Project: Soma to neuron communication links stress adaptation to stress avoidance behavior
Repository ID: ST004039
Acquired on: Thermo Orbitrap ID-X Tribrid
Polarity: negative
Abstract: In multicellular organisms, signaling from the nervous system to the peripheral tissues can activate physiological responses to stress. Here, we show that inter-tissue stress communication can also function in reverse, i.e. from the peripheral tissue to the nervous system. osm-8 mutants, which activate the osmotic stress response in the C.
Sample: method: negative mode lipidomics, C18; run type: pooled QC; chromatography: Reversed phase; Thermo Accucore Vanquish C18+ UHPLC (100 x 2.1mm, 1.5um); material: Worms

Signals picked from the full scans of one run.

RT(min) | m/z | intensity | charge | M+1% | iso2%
17.26 | 313.078 | 4.0e5 | - | - | -
17.26 | 730.547 | 1.8e5 | - | - | -
17.28 | 822.600 | 2.1e5 | - | - | -
17.28 | 349.150 | 7.5e4 | - | - | -
17.31 | 904.708 | 4.5e5 | - | - | -
17.31 | 941.692 | 2.3e5 | 1 | 59 | -
17.31 | 777.643 | 1.3e5 | - | - | -
17.31 | 771.609 | 5.6e4 | - | - | -
17.31 | 559.312 | 5.2e4 | - | - | -
17.31 | 325.129 | 5.0e4 | - | - | -
17.31 | 411.347 | 4.9e4 | - | - | -
17.33 | 690.580 | 3.9e5 | - | - | -
17.33 | 814.586 | 3.5e5 | 1 | 57 | -
17.33 | 708.614 | 3.3e5 | 1 | 52 | -
17.33 | 513.488 | 2.4e5 | - | - | -
17.33 | 800.661 | 1.5e5 | - | - | -
17.33 | 892.713 | 1.4e5 | - | - | -
17.33 | 817.655 | 1.3e5 | - | - | -
17.33 | 417.249 | 8.7e4 | - | - | -
17.33 | 345.228 | 8.3e4 | - | - | -
17.33 | 519.245 | 6.4e4 | - | - | -
17.33 | 315.217 | 5.8e4 | - | - | -
17.33 | 403.270 | 5.7e4 | - | - | -
17.33 | 347.207 | 5.4e4 | - | - | -
17.33 | 591.338 | 4.9e4 | - | - | -
17.33 | 432.232 | 4.8e4 | - | - | -
17.36 | 768.591 | 4.3e5 | 1 | 43 | -
17.36 | 327.181 | 1.0e5 | - | - | -
17.36 | 493.265 | 8.8e4 | - | - | -
17.36 | 341.269 | 7.8e4 | - | - | -
17.36 | 549.291 | 6.3e4 | - | - | -
17.36 | 397.223 | 5.5e4 | - | - | -
17.36 | 531.317 | 5.3e4 | - | - | -
17.38 | 680.582 | 4.5e5 | - | - | -
17.38 | 934.697 | 2.6e5 | 1 | 75 | -
17.38 | 1000.735 | 1.5e5 | - | - | -
17.38 | 355.176 | 9.0e4 | - | - | -
17.38 | 533.296 | 8.5e4 | - | - | -
17.38 | 318.164 | 6.4e4 | - | - | -
17.38 | 315.108 | 6.4e4 | - | - | -
17.38 | 260.122 | 6.3e4 | - | - | -
17.38 | 413.290 | 6.2e4 | - | - | -
17.38 | 487.291 | 5.9e4 | - | - | -
17.38 | 437.239 | 5.6e4 | - | - | -
17.38 | 505.229 | 5.5e4 | - | - | -
17.38 | 355.139 | 5.5e4 | - | - | -
17.38 | 475.291 | 5.4e4 | - | - | -
17.38 | 367.285 | 5.3e4 | - | - | -
17.38 | 274.101 | 4.9e4 | - | - | -
17.41 | 826.593 | 3.7e5 | - | - | -
17.41 | 331.140 | 3.1e5 | 1 | 21 | -
17.41 | 824.578 | 2.4e5 | - | - | -
17.41 | 473.283 | 1.1e5 | - | - | -
17.41 | 429.249 | 9.2e4 | - | - | -
17.41 | 401.254 | 7.7e4 | - | - | -
17.41 | 457.207 | 7.0e4 | - | - | -
17.41 | 309.171 | 6.8e4 | - | - | -
17.41 | 418.216 | 6.6e4 | - | - | -
17.41 | 299.259 | 6.5e4 | - | - | -
17.41 | 369.264 | 6.3e4 | - | - | -
17.41 | 391.161 | 6.2e4 | - | - | -
17.41 | 390.185 | 5.7e4 | - | - | -
17.41 | 339.181 | 5.7e4 | - | - | -
17.41 | 515.249 | 5.5e4 | - | - | -
17.41 | 289.093 | 5.4e4 | - | - | -
17.41 | 561.291 | 5.1e4 | - | - | -
17.41 | 441.285 | 5.1e4 | - | - | -
17.41 | 455.228 | 5.1e4 | - | - | -
17.41 | 383.243 | 5.0e4 | - | - | -
17.41 | 427.270 | 5.0e4 | - | - | -
17.43 | 750.590 | 1.5e5 | - | - | -
17.43 | 449.239 | 9.3e4 | - | - | -
17.43 | 473.274 | 7.2e4 | - | - | -
17.43 | 517.301 | 7.0e4 | - | - | -
17.43 | 443.192 | 6.2e4 | - | - | -
17.43 | 425.327 | 6.0e4 | - | - | -
17.43 | 359.134 | 5.8e4 | - | - | -
17.43 | 375.238 | 5.6e4 | - | - | -
17.43 | 447.260 | 5.5e4 | - | - | -
17.43 | 301.093 | 4.9e4 | - | - | -
17.43 | 415.270 | 4.7e4 | - | - | -
17.46 | 971.703 | 2.4e5 | 1 | 52 | -
17.46 | 737.629 | 1.5e5 | - | - | -
17.46 | 341.233 | 1.0e5 | - | - | -
17.46 | 399.238 | 9.4e4 | - | - | -
17.46 | 385.223 | 8.0e4 | - | - | -
17.46 | 892.676 | 7.8e4 | - | - | -
17.46 | 369.191 | 6.1e4 | - | - | -
17.46 | 353.160 | 6.0e4 | - | - | -
17.46 | 349.186 | 5.3e4 | - | - | -
17.46 | 295.119 | 4.8e4 | - | - | -
17.48 | 880.604 | 1.7e5 | - | - | -
17.48 | 357.228 | 8.0e4 | - | - | -
17.48 | 435.259 | 5.7e4 | - | - | -
17.48 | 469.229 | 5.4e4 | - | - | -
17.51 | 757.622 | 3.4e5 | - | - | -
17.51 | 760.585 | 3.1e5 | 1 | 51 | -
17.51 | 844.686 | 2.2e5 | - | - | -
17.51 | 986.711 | 1.4e5 | - | - | -
17.51 | 341.197 | 9.0e4 | - | - | -
17.54 | 730.547 | 2.4e5 | 1 | 41 | -
17.54 | 759.535 | 1.6e5 | - | - | -
17.54 | 399.166 | 5.1e4 | - | - | -
17.56 | 1003.729 | 9.8e4 | - | - | -
17.56 | 297.171 | 5.4e4 | - | - | -
17.56 | 413.327 | 4.7e4 | - | - | -
17.59 | 672.570 | 4.0e5 | 1 | 41 | -
17.59 | 758.628 | 2.0e5 | 1 | 41 | -
17.59 | 778.617 | 1.5e5 | - | - | -
17.59 | 908.596 | 1.5e5 | - | - | -
17.59 | 807.586 | 1.0e5 | - | - | -
17.59 | 269.103 | 9.7e4 | - | - | -
17.59 | 682.526 | 8.8e4 | - | - | -
17.59 | 283.228 | 8.1e4 | - | - | -
17.59 | 787.376 | 6.7e4 | - | - | -
17.59 | 655.507 | 5.7e4 | - | - | -
17.59 | 353.197 | 5.0e4 | - | - | -
17.59 | 411.311 | 4.7e4 | - | - | -
17.61 | 787.632 | 1.6e5 | - | - | -
17.64 | 657.578 | 4.4e5 | - | - | -
17.64 | 841.640 | 3.7e5 | - | - | -
17.64 | 888.669 | 3.0e5 | 1 | 81 | 35
17.64 | 705.567 | 2.1e5 | 1 | 46 | -
17.64 | 848.616 | 1.1e5 | - | - | -
17.64 | 271.228 | 6.4e4 | - | - | -
17.66 | 873.706 | 3.0e5 | - | - | -
17.66 | 704.596 | 2.6e5 | - | - | -
17.66 | 828.601 | 2.2e5 | 1 | 70 | -
17.66 | 782.609 | 1.7e5 | 1 | 53 | -
17.69 | 624.593 | 3.2e5 | 1 | 35 | -
17.69 | 769.619 | 2.9e5 | - | - | -
17.69 | 687.588 | 2.6e5 | 1 | 43 | -
17.69 | 868.603 | 2.3e5 | 1 | 64 | -
17.69 | 856.687 | 2.2e5 | - | - | -
17.69 | 722.630 | 1.2e5 | - | - | -
17.69 | 692.620 | 8.4e4 | - | - | -
17.71 | 824.616 | 4.5e5 | 1 | 49 | -
17.71 | 838.593 | 2.0e5 | - | - | -
17.71 | 738.631 | 1.3e5 | - | - | -
17.74 | 545.296 | 6.1e4 | - | - | -
17.76 | 752.640 | 4.3e5 | 1 | 60 | 19
17.76 | 649.589 | 2.7e5 | - | - | -
17.76 | 890.853 | 2.3e5 | 1 | 47 | -
17.76 | 756.542 | 2.3e5 | - | - | -
17.76 | 740.641 | 1.7e5 | - | - | -
17.76 | 690.615 | 1.4e5 | - | - | -
17.76 | 764.571 | 1.2e5 | - | - | -
17.76 | 694.598 | 1.0e5 | 1 | 71 | -
17.76 | 385.259 | 7.5e4 | - | - | -
17.76 | 289.030 | 5.2e4 | - | - | -
17.76 | 427.233 | 4.9e4 | - | - | -
17.79 | 682.599 | 4.0e5 | 1 | 63 | -
17.79 | 313.078 | 3.9e5 | - | - | -
17.79 | 861.705 | 3.5e5 | 1 | 47 | -
17.79 | 782.651 | 3.4e5 | 1 | 46 | -
17.79 | 1306.212 | 3.0e5 | - | - | -
17.79 | 786.553 | 2.0e5 | 1 | 38 | -
17.79 | 920.864 | 1.8e5 | - | - | -
17.79 | 712.609 | 1.5e5 | - | - | -
17.79 | 892.833 | 1.2e5 | - | - | -
17.79 | 725.606 | 1.0e5 | - | - | -
17.79 | 852.692 | 9.5e4 | - | - | -
17.79 | 838.676 | 7.9e4 | - | - | -
17.79 | 272.122 | 7.7e4 | - | - | -
17.79 | 499.254 | 7.6e4 | - | - | -
17.79 | 501.270 | 7.3e4 | - | - | -
17.79 | 547.312 | 6.0e4 | - | - | -
17.82 | 669.522 | 7.7e4 | - | - | -
17.82 | 371.280 | 6.4e4 | - | - | -
17.82 | 575.307 | 5.7e4 | - | - | -
17.82 | 475.291 | 5.6e4 | - | - | -
17.82 | 485.275 | 4.8e4 | - | - | -
17.82 | 519.317 | 4.7e4 | - | - | -
17.84 | 727.572 | 1.5e5 | - | - | -
17.84 | 411.348 | 5.3e4 | - | - | -
17.84 | 299.223 | 5.1e4 | - | - | -
17.87 | 814.677 | 3.7e5 | 1 | 44 | -
17.87 | 818.578 | 3.2e5 | - | - | -
17.87 | 667.551 | 2.9e5 | 1 | 43 | -
17.87 | 714.625 | 1.9e5 | - | - | -
17.87 | 744.636 | 1.6e5 | - | - | -
17.87 | 756.639 | 1.0e5 | - | - | -
17.87 | 427.197 | 6.4e4 | - | - | -
17.87 | 551.271 | 4.8e4 | - | - | -
17.89 | 826.676 | 4.3e5 | 1 | 53 | -
17.89 | 968.700 | 3.5e5 | 1 | 60 | -
17.89 | 889.672 | 2.1e5 | 1 | 55 | -
17.89 | 862.653 | 1.4e5 | - | - | -
17.89 | 906.733 | 1.2e5 | - | - | -
17.89 | 447.187 | 5.6e4 | - | - | -
17.89 | 341.124 | 5.3e4 | - | - | -
17.92 | 620.562 | 1.8e5 | - | - | -
17.92 | 840.608 | 1.2e5 | - | - | -
17.92 | 413.181 | 7.4e4 | - | - | -
17.92 | 535.312 | 5.0e4 | - | - | -
17.92 | 387.275 | 4.8e4 | - | - | -
17.94 | 687.556 | 2.6e5 | 1 | 53 | -
17.94 | 926.722 | 5.8e4 | - | - | -
17.94 | 274.137 | 5.5e4 | - | - | -
17.94 | 254.220 | 4.8e4 | - | - | -
17.97 | 812.616 | 2.5e5 | 1 | 49 | -
17.97 | 985.718 | 2.2e5 | 1 | 57 | -
17.97 | 902.684 | 1.8e5 | 1 | 67 | -
17.97 | 719.583 | 1.3e5 | 1 | 42 | -
17.97 | 906.691 | 7.8e4 | - | - | -
17.97 | 314.010 | 5.9e4 | - | - | -
17.97 | 289.093 | 4.8e4 | - | - | -
17.97 | 295.119 | 4.7e4 | - | - | -
17.99 | 652.608 | 3.4e5 | - | - | -
17.99 | 579.572 | 1.1e5 | - | - | -
17.99 | 774.601 | 1.1e5 | 1 | 58 | -
17.99 | 290.969 | 5.7e4 | - | - | -
17.99 | 432.953 | 5.0e4 | - | - | -
18.02 | 858.702 | 1.9e5 | - | - | -
18.04 | 743.582 | 1.6e5 | - | - | -
18.04 | 787.376 | 6.1e4 | - | - | -
18.07 | 355.249 | 5.6e4 | - | - | -
18.07 | 434.211 | 4.9e4 | - | - | -
18.07 | 311.114 | 4.7e4 | - | - | -
18.09 | 796.667 | 2.2e5 | - | - | -
18.09 | 935.742 | 1.8e5 | 1 | 72 | -
18.09 | 726.624 | 1.7e5 | - | - | -
18.09 | 373.223 | 8.7e4 | - | - | -
18.09 | 385.223 | 7.3e4 | - | - | -
18.12 | 419.228 | 1.9e5 | - | - | -
18.12 | 978.752 | 1.1e5 | - | - | -
18.12 | 318.164 | 7.5e4 | - | - | -
18.12 | 801.647 | 7.0e4 | - | - | -
18.12 | 397.223 | 6.3e4 | - | - | -
18.12 | 339.254 | 6.3e4 | - | - | -
18.12 | 273.171 | 6.2e4 | - | - | -
18.12 | 427.306 | 6.0e4 | - | - | -
18.12 | 339.181 | 5.4e4 | - | - | -
18.12 | 519.244 | 5.3e4 | - | - | -
18.12 | 539.271 | 5.0e4 | - | - | -
18.12 | 353.269 | 4.9e4 | - | - | -
18.12 | 375.238 | 4.9e4 | - | - | -
18.12 | 418.216 | 4.7e4 | - | - | -
18.15 | 708.586 | 1.0e5 | - | - | -
18.15 | 454.193 | 5.9e4 | - | - | -
18.15 | 299.201 | 5.2e4 | - | - | -
18.15 | 343.249 | 5.0e4 | - | - | -
18.15 | 485.239 | 4.8e4 | - | - | -
18.17 | 608.597 | 4.2e5 | - | - | -
18.17 | 745.630 | 4.2e5 | - | - | -
18.17 | 663.556 | 3.7e5 | 1 | 53 | -
18.17 | 644.575 | 3.7e5 | - | - | -
18.17 | 768.581 | 3.3e5 | - | - | -
18.17 | 736.645 | 3.3e5 | 1 | 61 | -
18.17 | 730.635 | 2.8e5 | 1 | 47 | -
18.17 | 750.622 | 2.2e5 | - | - | -
18.17 | 882.619 | 2.0e5 | - | - | -
18.17 | 471.223 | 7.5e4 | - | - | -
18.17 | 487.291 | 5.3e4 | - | - | -
18.20 | 770.606 | 2.3e5 | 1 | 30 | -
18.22 | 1028.767 | 1.8e5 | - | - | -
18.22 | 952.736 | 1.6e5 | - | - | -
18.22 | 1004.762 | 1.0e5 | - | - | -
18.22 | 531.244 | 5.1e4 | - | - | -
18.22 | 470.188 | 4.9e4 | - | - | -
18.25 | 407.192 | 1.5e5 | - | - | -
18.25 | 395.192 | 1.1e5 | - | - | -
18.25 | 275.114 | 1.1e5 | - | - | -
18.25 | 503.249 | 1.0e5 | - | - | -
18.25 | 347.134 | 1.0e5 | - | - | -
18.25 | 487.218 | 7.8e4 | - | - | -
18.25 | 311.259 | 7.2e4 | - | - | -
18.25 | 451.218 | 7.2e4 | - | - | -
18.25 | 391.233 | 6.6e4 | - | - | -
18.25 | 443.192 | 5.5e4 | - | - | -
18.25 | 432.232 | 5.4e4 | - | - | -
18.25 | 455.265 | 5.3e4 | - | - | -
18.25 | 353.160 | 4.9e4 | - | - | -
18.27 | 726.624 | 4.3e5 | 1 | 59 | -
18.27 | 917.731 | 3.8e5 | 1 | 81 | -
18.27 | 711.674 | 3.6e5 | - | - | -
18.27 | 906.848 | 3.5e5 | 1 | 71 | -
18.27 | 620.597 | 3.4e5 | - | - | -
18.27 | 742.618 | 3.3e5 | - | - | -
18.27 | 693.613 | 2.6e5 | - | - | -
18.27 | 656.575 | 2.1e5 | - | - | -
18.27 | 413.218 | 1.1e5 | - | - | -
18.27 | 770.651 | 1.0e5 | - | - | -
18.27 | 463.218 | 9.7e4 | - | - | -
18.27 | 335.171 | 8.7e4 | - | - | -
18.27 | 289.031 | 7.1e4 | - | - | -
18.27 | 545.296 | 6.7e4 | - | - | -
18.27 | 768.673 | 6.6e4 | - | - | -
18.27 | 420.232 | 6.4e4 | - | - | -
18.27 | 301.093 | 5.6e4 | - | - | -
18.27 | 409.208 | 5.2e4 | - | - | -
18.27 | 429.285 | 4.9e4 | - | - | -
18.30 | 810.682 | 4.0e5 | 1 | 46 | -
18.30 | 714.652 | 3.8e5 | - | - | -
18.30 | 800.568 | 3.4e5 | - | - | -
18.30 | 780.581 | 3.1e5 | - | - | -
18.30 | 734.641 | 2.7e5 | - | - | -
18.30 | 738.624 | 2.3e5 | 1 | 62 | 32
18.30 | 874.634 | 1.8e5 | - | - | -
18.30 | 1334.244 | 1.5e5 | - | - | -
18.30 | 762.623 | 1.5e5 | - | - | -
18.30 | 724.608 | 1.5e5 | - | - | -
18.30 | 866.707 | 1.3e5 | - | - | -
18.30 | 875.721 | 1.3e5 | - | - | -
18.30 | 416.022 | 1.1e5 | - | - | -
18.30 | 325.202 | 7.2e4 | - | - | -
18.30 | 369.155 | 6.9e4 | - | - | -
18.30 | 481.229 | 6.7e4 | - | - | -
18.30 | 381.009 | 5.3e4 | - | - | -
18.30 | 283.255 | 4.9e4 | - | - | -
18.32 | 441.213 | 6.3e4 | - | - | -
18.32 | 355.212 | 5.5e4 | - | - | -
18.32 | 367.285 | 5.0e4 | - | - | -
18.35 | 842.617 | 4.4e5 | 1 | 66 | -
18.35 | 824.660 | 4.1e5 | 1 | 52 | 20
18.35 | 451.452 | 2.6e5 | - | - | -
18.35 | 840.690 | 2.5e5 | - | - | -
18.35 | 758.578 | 1.2e5 | 1 | 48 | -
18.35 | 377.218 | 9.2e4 | - | - | -
18.35 | 453.234 | 4.9e4 | - | - | -
18.37 | 718.612 | 4.1e5 | 1 | 60 | -
18.37 | 887.721 | 3.4e5 | 1 | 61 | -
18.37 | 804.671 | 2.3e5 | - | - | -
18.37 | 982.716 | 2.3e5 | 1 | 77 | -
18.37 | 385.259 | 6.0e4 | - | - | -
18.37 | 425.327 | 5.2e4 | - | - | -
18.40 | 689.571 | 2.6e5 | - | - | -
18.40 | 708.614 | 2.2e5 | - | - | -
18.43 | 826.632 | 2.1e5 | 1 | 49 | -
18.43 | 758.470 | 8.3e4 | 2 | 83 | -
18.43 | 651.556 | 5.5e4 | - | - | -
18.45 | 932.740 | 3.2e5 | 1 | 68 | -
18.45 | 966.752 | 1.5e5 | 1 | 79 | 23
18.45 | 1016.769 | 1.1e5 | - | - | -
18.45 | 1014.748 | 6.7e4 | - | - | -
18.48 | 785.653 | 5.4e4 | - | - | -
18.50 | 993.771 | 5.7e4 | - | - | -
18.53 | 771.478 | 4.1e5 | 2 | 93 | -
18.53 | 949.758 | 1.2e5 | 1 | 68 | -
18.53 | 445.208 | 9.8e4 | - | - | -
18.53 | 505.265 | 9.3e4 | - | - | -
18.53 | 669.567 | 6.7e4 | - | - | -
18.53 | 696.586 | 5.8e4 | - | - | -
18.53 | 1004.767 | 5.6e4 | - | - | -
18.53 | 360.174 | 5.4e4 | - | - | -
18.53 | 325.129 | 5.1e4 | - | - | -
18.53 | 545.260 | 5.0e4 | - | - | -
18.53 | 299.223 | 4.8e4 | - | - | -
18.55 | 876.647 | 2.2e5 | 1 | 69 | -
18.55 | 651.603 | 8.0e4 | - | - | -
18.55 | 623.573 | 7.6e4 | - | - | -
18.55 | 359.134 | 6.3e4 | - | - | -
18.55 | 419.265 | 5.9e4 | - | - | -
18.55 | 491.286 | 5.8e4 | - | - | -
18.55 | 369.264 | 5.4e4 | - | - | -
18.55 | 521.260 | 5.2e4 | - | - | -
18.55 | 487.291 | 5.1e4 | - | - | -
18.55 | 375.238 | 5.0e4 | - | - | -
18.55 | 515.249 | 5.0e4 | - | - | -
18.55 | 450.198 | 4.8e4 | - | - | -
18.55 | 339.181 | 4.7e4 | - | - | -
18.58 | 697.609 | 3.8e5 | - | - | -
18.58 | 778.617 | 2.4e5 | - | - | -
18.58 | 986.757 | 1.7e5 | - | - | -
18.58 | 677.572 | 9.7e4 | - | - | -
18.58 | 318.164 | 8.3e4 | - | - | -
18.58 | 992.767 | 7.9e4 | - | - | -
18.58 | 493.229 | 7.4e4 | - | - | -
18.58 | 309.170 | 7.3e4 | - | - | -
18.58 | 431.265 | 5.6e4 | - | - | -
18.58 | 343.249 | 5.1e4 | - | - | -
18.58 | 505.229 | 5.1e4 | - | - | -
18.58 | 501.234 | 4.7e4 | - | - | -
18.60 | 797.652 | 2.9e5 | - | - | -
18.60 | 465.234 | 7.7e4 | - | - | -
18.60 | 387.238 | 4.9e4 | - | - | -
18.63 | 759.646 | 3.5e5 | - | - | -
18.63 | 980.767 | 3.2e5 | 1 | 61 | -
18.65 | 954.751 | 1.9e5 | 1 | 65 | -
18.68 | 652.624 | 3.0e5 | - | - | -
18.68 | 715.620 | 2.7e5 | - | - | -
18.68 | 901.737 | 1.3e5 | - | - | -
18.70 | 1493.949 | 9.2e4 | 1 | 102 | -
18.70 | 794.648 | 7.2e4 | - | - | -
18.70 | 437.239 | 4.8e4 | - | - | -
18.73 | 776.638 | 3.0e5 | - | - | -
18.73 | 748.606 | 2.3e5 | - | - | -
18.73 | 948.895 | 2.3e5 | - | - | -
18.73 | 810.682 | 2.2e5 | - | - | -
18.73 | 740.640 | 2.1e5 | - | - | -
18.73 | 711.634 | 1.8e5 | - | - | -
18.73 | 889.736 | 9.9e4 | - | - | -
18.73 | 260.122 | 8.1e4 | - | - | -
18.73 | 473.274 | 7.8e4 | - | - | -
18.73 | 1013.775 | 7.8e4 | - | - | -
18.73 | 413.181 | 7.7e4 | - | - | -
18.73 | 533.296 | 7.2e4 | - | - | -
18.73 | 561.291 | 6.4e4 | - | - | -
18.73 | 443.265 | 6.1e4 | - | - | -
18.73 | 272.122 | 6.0e4 | - | - | -
